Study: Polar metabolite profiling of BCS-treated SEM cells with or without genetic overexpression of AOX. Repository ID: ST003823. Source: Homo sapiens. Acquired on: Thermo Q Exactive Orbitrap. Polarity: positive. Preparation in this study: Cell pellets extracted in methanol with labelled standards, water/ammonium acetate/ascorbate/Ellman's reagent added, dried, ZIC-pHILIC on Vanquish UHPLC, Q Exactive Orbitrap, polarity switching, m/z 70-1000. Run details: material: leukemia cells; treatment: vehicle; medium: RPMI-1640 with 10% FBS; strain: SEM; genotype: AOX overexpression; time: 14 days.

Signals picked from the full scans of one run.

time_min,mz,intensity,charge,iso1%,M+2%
18.50,244.883,8.8e4,-,-,-
18.50,390.800,8.7e4,-,-,-
18.50,428.818,6.1e4,-,-,-
18.50,632.674,6.1e4,-,-,-
18.50,590.775,5.5e4,-,-,-
18.50,528.713,5.4e4,-,-,-
18.50,243.980,5.2e4,-,-,-
18.50,648.649,4.9e4,-,-,-
18.50,368.817,4.8e4,-,-,-
18.50,566.704,4.7e4,-,-,-
18.50,446.766,4.6e4,-,-,-
18.50,261.241,4.6e4,-,-,-
18.50,610.692,4.2e4,-,-,-
18.50,550.760,4.0e4,-,-,-
18.50,734.692,3.8e4,-,-,-
18.52,404.775,2.4e5,-,-,-
18.52,526.714,1.4e5,-,-,-
18.52,466.776,9.8e4,-,-,-
18.52,528.777,8.1e4,-,-,-
18.52,488.758,7.9e4,-,-,-
18.52,160.908,6.3e4,-,-,-
18.52,650.711,5.6e4,-,-,-
18.52,262.855,5.5e4,-,-,-
18.52,462.741,5.4e4,-,-,-
18.52,612.754,4.0e4,-,-,-
18.52,588.713,3.9e4,-,-,-
18.55,338.804,4.0e5,-,-,-
18.55,382.793,1.9e5,-,-,-
18.55,260.857,1.8e5,-,-,-
18.55,420.749,1.7e5,-,-,-
18.55,250.050,1.7e5,-,-,-
18.55,218.865,1.6e5,-,-,-
18.55,340.802,1.1e5,-,-,-
18.55,460.742,1.0e5,-,-,-
18.55,542.689,8.8e4,-,-,-
18.55,444.793,7.7e4,-,-,-
18.55,482.750,7.7e4,-,-,-
18.55,504.733,7.5e4,-,-,-
18.55,406.773,6.6e4,-,-,-
18.55,164.897,6.4e4,-,-,-
18.55,566.730,5.9e4,-,-,-
18.55,384.791,5.7e4,-,-,-
18.55,628.728,5.1e4,-,-,-
18.55,238.890,4.0e4,-,-,-
18.57,520.707,8.4e4,-,-,-
18.57,544.752,7.6e4,-,-,-
18.57,422.747,6.0e4,-,-,-
18.57,176.866,5.5e4,-,-,-
18.57,666.686,5.0e4,-,-,-
18.57,429.237,4.9e4,-,-,-
18.57,544.687,4.6e4,-,-,-
18.57,704.639,4.2e4,-,-,-
18.60,300.810,2.8e5,-,-,-
18.60,398.767,1.4e5,-,-,-
18.60,180.871,1.3e5,-,-,-
18.60,356.776,1.1e5,-,-,-
18.60,193.143,1.1e5,-,-,-
18.60,476.716,7.2e4,-,-,-
18.60,172.919,6.6e4,-,-,-
18.60,582.705,5.7e4,-,-,-
18.60,400.765,5.6e4,-,-,-
18.60,160.909,5.4e4,-,-,-
18.60,766.637,4.5e4,-,-,-
18.63,96.927,5.1e5,-,-,-
18.63,314.786,4.0e5,-,-,-
18.63,354.778,2.6e5,-,-,-
18.63,232.841,2.4e5,-,-,-
18.63,276.830,2.0e5,-,-,-
18.63,316.783,1.4e5,-,-,-
18.63,370.751,1.2e5,-,-,-
18.63,360.812,9.8e4,-,-,-
18.63,660.678,6.5e4,-,-,-
18.63,278.828,6.4e4,-,-,-
18.63,606.750,5.5e4,-,-,-
18.63,782.611,5.4e4,-,-,-
18.63,682.656,4.8e4,-,-,-
18.63,254.864,4.2e4,-,-,-
18.65,376.785,1.1e5,-,-,-
18.65,414.741,8.7e4,-,-,-
18.65,138.919,7.7e4,-,-,-
18.65,460.768,7.7e4,-,-,-
18.65,558.659,7.6e4,-,-,-
18.65,560.722,7.6e4,-,-,-
18.65,234.839,7.2e4,-,-,-
18.65,498.724,6.9e4,-,-,-
18.65,622.720,5.9e4,-,-,-
18.65,598.679,5.6e4,-,-,-
18.65,536.681,5.3e4,-,-,-
18.65,492.690,4.7e4,-,-,-
18.65,574.634,4.5e4,-,-,-
18.65,438.721,4.2e4,-,-,-
18.65,798.587,4.1e4,-,-,-
18.65,378.783,4.0e4,-,-,-
18.65,760.628,3.9e4,-,-,-
18.68,199.180,1.0e5,-,-,-
18.68,644.703,5.4e4,-,-,-
18.68,207.159,4.6e4,-,-,-
18.68,372.750,4.5e4,-,-,-
18.70,146.925,4.8e5,-,-,-
18.70,306.857,3.8e5,-,-,-
